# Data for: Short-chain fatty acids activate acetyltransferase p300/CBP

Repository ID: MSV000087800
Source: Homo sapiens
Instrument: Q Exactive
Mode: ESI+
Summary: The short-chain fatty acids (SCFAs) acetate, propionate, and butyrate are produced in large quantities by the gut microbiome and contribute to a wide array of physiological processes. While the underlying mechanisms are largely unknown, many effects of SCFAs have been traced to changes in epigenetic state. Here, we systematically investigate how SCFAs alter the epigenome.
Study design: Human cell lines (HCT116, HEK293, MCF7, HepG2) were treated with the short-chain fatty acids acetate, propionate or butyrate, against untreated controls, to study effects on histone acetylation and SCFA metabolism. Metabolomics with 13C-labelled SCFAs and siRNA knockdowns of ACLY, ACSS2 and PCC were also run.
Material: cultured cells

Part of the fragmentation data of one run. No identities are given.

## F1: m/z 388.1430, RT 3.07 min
ions = [(275.9479,100),(112.0222,88),(276.9562,53),(278.9443,41),(277.9447,11),(183.9522,9),(294.9663,4),(113.0255,3),(165.9417,3),(114.0182,2)]

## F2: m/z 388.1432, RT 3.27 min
ions = [(275.9480,100),(112.0222,81),(276.9561,47),(278.9444,22),(277.9433,11),(183.9524,9),(294.9658,5),(277.9578,3),(113.0255,3),(165.9412,2)]

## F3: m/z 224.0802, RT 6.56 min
ions = [(224.0804,100),(111.0144,55),(222.0247,46),(113.0100,40),(112.0177,10),(147.1655,5),(98.8779,4),(84.0820,3),(80.0504,3),(55.9216,3)]

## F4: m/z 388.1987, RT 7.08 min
ions = [(241.1091,100),(284.1039,39),(301.1302,39),(160.0871,19),(144.0687,10),(242.1130,9),(285.1071,7),(145.0765,6),(302.1334,2),(142.0508,2)]

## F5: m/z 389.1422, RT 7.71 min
ions = [(389.1423,100),(343.1367,33),(344.1407,8),(149.0239,6),(278.1093,1),(92.0436,1),(92.0411,1),(71.0866,1),(243.0486,1),(370.8780,1),(76.8908,1),(166.8611,1)]

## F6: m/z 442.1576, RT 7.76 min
ions = [(442.1577,100),(396.1521,31),(397.1548,10),(262.0917,6),(294.0808,3),(92.0434,2),(278.1086,2),(326.7145,2),(357.2799,1),(86.9863,1),(86.8719,1),(126.1064,1)]

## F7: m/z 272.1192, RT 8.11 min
ions = [(272.1190,100),(255.0928,3)]

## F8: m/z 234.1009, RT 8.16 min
ions = [(234.1008,100),(134.0534,9),(133.0504,9),(158.0532,7),(129.0187,5),(163.1136,5),(94.1116,4),(89.8947,4),(80.1000,4),(86.0615,4)]

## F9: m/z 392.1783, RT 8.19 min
ions = [(392.1783,100),(346.1729,31),(260.1190,10),(347.1763,8),(149.0239,4),(320.1396,2),(278.1103,2)]

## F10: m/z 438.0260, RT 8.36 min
ions = [(327.0117,100),(328.0149,17),(219.9480,16),(130.0656,13),(201.9375,11),(187.9585,11),(329.0075,3),(171.9809,2)]

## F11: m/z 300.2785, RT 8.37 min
ions = [(58.0662,100),(140.1437,54),(271.1111,22),(270.1033,19),(272.1187,15),(211.0590,8),(263.7339,7),(190.0847,6),(300.2790,5),(141.1471,5),(225.0745,5),(271.0796,4),(264.2354,4),(70.0661,2)]

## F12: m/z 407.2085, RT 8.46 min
ions = [(260.1190,100),(320.1405,25),(261.1225,19),(130.1597,9),(288.1140,7),(91.0551,6),(321.1430,5)]

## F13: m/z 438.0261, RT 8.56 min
ions = [(327.0119,100),(219.9483,16),(328.0150,13),(187.9581,11),(201.9374,10),(130.0654,9),(329.0077,4),(169.9478,3)]

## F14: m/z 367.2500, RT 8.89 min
ions = [(350.2235,100),(367.2502,29),(351.2270,21),(322.2289,5)]

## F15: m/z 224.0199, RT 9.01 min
ions = [(222.0246,100),(111.0144,67),(113.0101,46),(224.0201,39),(112.0176,23),(67.0426,4),(190.0369,4),(189.0290,4),(187.0331,4),(189.0446,4),(114.0135,3),(188.0429,3),(80.0504,3)]

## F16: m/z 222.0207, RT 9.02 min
ions = [(111.0143,100),(222.0242,72),(188.0412,9),(187.0330,8),(112.0175,6),(113.0100,4),(67.0426,4),(142.9857,3)]

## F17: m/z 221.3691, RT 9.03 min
ions = [(111.0143,100),(188.0413,10),(187.0330,8),(112.0176,4),(113.0101,4),(67.0426,3)]

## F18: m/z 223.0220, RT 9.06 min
ions = [(221.0210,100),(111.0144,24),(112.0176,3),(113.0101,3),(187.0331,2)]

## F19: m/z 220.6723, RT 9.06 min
ions = [(111.0143,100),(188.0412,10),(187.0330,9),(112.0176,6),(67.0426,4),(142.9858,3)]

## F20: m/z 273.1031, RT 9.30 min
ions = [(273.1030,100),(245.1080,1)]

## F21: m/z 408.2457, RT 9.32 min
ions = [(130.1596,100),(279.0942,23),(131.1628,7),(280.0977,5),(278.9630,4),(74.0975,3),(296.9894,3),(328.9796,2)]

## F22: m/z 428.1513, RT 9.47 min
ions = [(428.1515,100),(285.0905,99),(286.0935,19),(385.1451,18),(256.0875,12),(271.0870,9),(400.1453,8),(284.0828,8),(300.1015,8),(351.0830,6),(410.0967,3),(272.0942,3),(133.0654,3),(258.1039,2),(386.1495,2)]

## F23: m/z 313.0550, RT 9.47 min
ions = [(313.0551,100),(253.0186,11),(273.1029,6),(219.0576,3),(255.0155,2),(209.1179,2),(254.0217,1),(237.1130,1),(210.1214,1),(235.0080,1)]

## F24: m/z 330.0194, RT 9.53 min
ions = [(219.0054,100),(98.9850,94),(330.0196,87),(273.1030,14),(220.0139,12),(187.0333,10),(221.0010,5),(141.9787,5),(287.1296,4),(174.9927,4)]

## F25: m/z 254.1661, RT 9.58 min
ions = [(254.1660,100),(98.9850,30),(143.0610,2),(141.9782,1),(191.1803,1),(109.1020,1),(92.0426,1)]

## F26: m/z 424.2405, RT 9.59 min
ions = [(130.1595,100),(312.9848,60),(278.9464,28),(313.9897,11),(131.1631,5),(74.0975,2),(314.9802,2),(279.9487,2)]

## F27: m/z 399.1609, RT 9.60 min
ions = [(399.1614,100),(270.1030,4),(372.1495,1)]

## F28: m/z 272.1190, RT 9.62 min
ions = [(272.1190,100)]

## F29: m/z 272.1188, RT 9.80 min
ions = [(272.1189,100),(161.0966,14),(133.0652,9),(112.0222,3),(238.1237,1),(162.0994,1),(255.0930,1),(211.2065,1)]

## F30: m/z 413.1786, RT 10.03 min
ions = [(355.1255,100),(59.0615,58),(269.0955,49),(270.1034,33),(271.1111,31),(356.1286,22),(119.0861,12),(397.1450,5),(272.1142,5),(384.1496,4),(287.1299,4),(144.0687,2),(385.1532,2)]

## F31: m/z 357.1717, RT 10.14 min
ions = [(273.1030,100),(357.1717,79),(287.1299,78),(355.1256,62),(270.1033,21),(274.1063,20),(339.1614,13),(288.1333,13),(271.1107,7),(272.1186,4),(340.1647,4),(219.0575,4),(220.0609,3)]

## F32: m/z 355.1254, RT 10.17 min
ions = [(355.1255,100),(273.1029,30),(287.1301,23),(270.1035,7),(219.0576,7),(271.1107,3),(339.1622,1),(295.0900,1),(272.1194,1),(201.0468,1),(95.0862,1),(300.1714,1)]

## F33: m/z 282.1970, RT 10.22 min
ions = [(282.1973,100),(280.0977,4),(143.0609,2),(220.0611,2),(246.9924,1),(221.0640,1),(252.1159,1)]

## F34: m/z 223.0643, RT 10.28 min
ions = [(221.0211,100),(111.0144,39),(113.0102,12),(112.0177,12),(223.0644,12),(207.0331,4),(188.0410,3),(187.0329,3)]

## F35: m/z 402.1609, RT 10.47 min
ions = [(273.1030,100),(402.1612,75),(274.1065,19),(400.1454,17),(130.0657,12)]

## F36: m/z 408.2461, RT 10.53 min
ions = [(130.1596,100),(296.9901,28),(279.0942,27),(278.9639,26),(328.9796,11),(131.1630,7),(246.9740,6),(328.9621,6),(278.9479,3),(74.0974,2)]

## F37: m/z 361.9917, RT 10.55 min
ions = [(361.9917,100),(251.9853,78),(250.9773,68),(111.0144,34),(220.0132,25),(219.0055,20),(249.9696,13),(187.0331,12),(141.9784,9),(217.9975,9),(252.9878,7),(221.0218,6),(253.9805,5),(252.9731,5),(328.0040,5)]

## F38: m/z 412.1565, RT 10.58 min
ions = [(269.0955,100),(384.1505,70),(270.0999,23),(385.1532,20),(412.1566,20),(255.0924,16),(271.1116,14),(256.1002,9),(397.1458,7),(410.3532,5),(133.0652,3)]

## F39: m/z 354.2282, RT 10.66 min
ions = [(85.0293,100),(221.1180,81),(175.1124,12),(222.1216,10),(203.1075,8),(57.0710,6),(161.0965,4),(86.0327,4),(277.1805,4),(57.0346,2)]

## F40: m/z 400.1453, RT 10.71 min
ions = [(400.1453,100),(372.1515,1),(165.0915,1)]

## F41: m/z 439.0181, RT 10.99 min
ions = [(329.0118,100),(296.0319,77),(439.0183,69),(297.0400,60),(265.0679,19),(328.0036,14),(330.0148,13),(297.0575,10),(298.0428,8),(331.0078,8),(326.9969,3),(264.0598,2),(92.0418,2)]

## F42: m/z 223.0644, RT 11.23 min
ions = [(221.0210,100),(111.0144,41),(223.0644,19),(112.0176,10),(113.0102,9),(207.0326,6),(187.0332,3)]

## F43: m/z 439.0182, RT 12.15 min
ions = [(328.0040,100),(329.0116,100),(297.0401,77),(439.0184,33),(296.0319,27),(265.0675,24),(330.0161,14),(297.0576,13),(298.0425,9),(264.0594,8),(331.0063,4),(299.0356,4),(295.0242,4),(329.9993,3),(266.0710,3),(298.0608,2)]

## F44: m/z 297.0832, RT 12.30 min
ions = [(283.0314,100),(281.0517,87),(91.0583,24),(284.0318,22),(282.0511,17),(225.0440,16),(73.0478,14),(265.0196,13),(266.9998,12),(285.0284,8),(92.0429,3),(271.0795,3),(267.9995,3),(211.0585,3),(266.0207,2)]

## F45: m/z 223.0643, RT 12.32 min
ions = [(221.0210,100),(111.0144,42),(223.0645,37),(207.0326,14),(112.0176,11),(113.0101,10),(209.0127,4)]
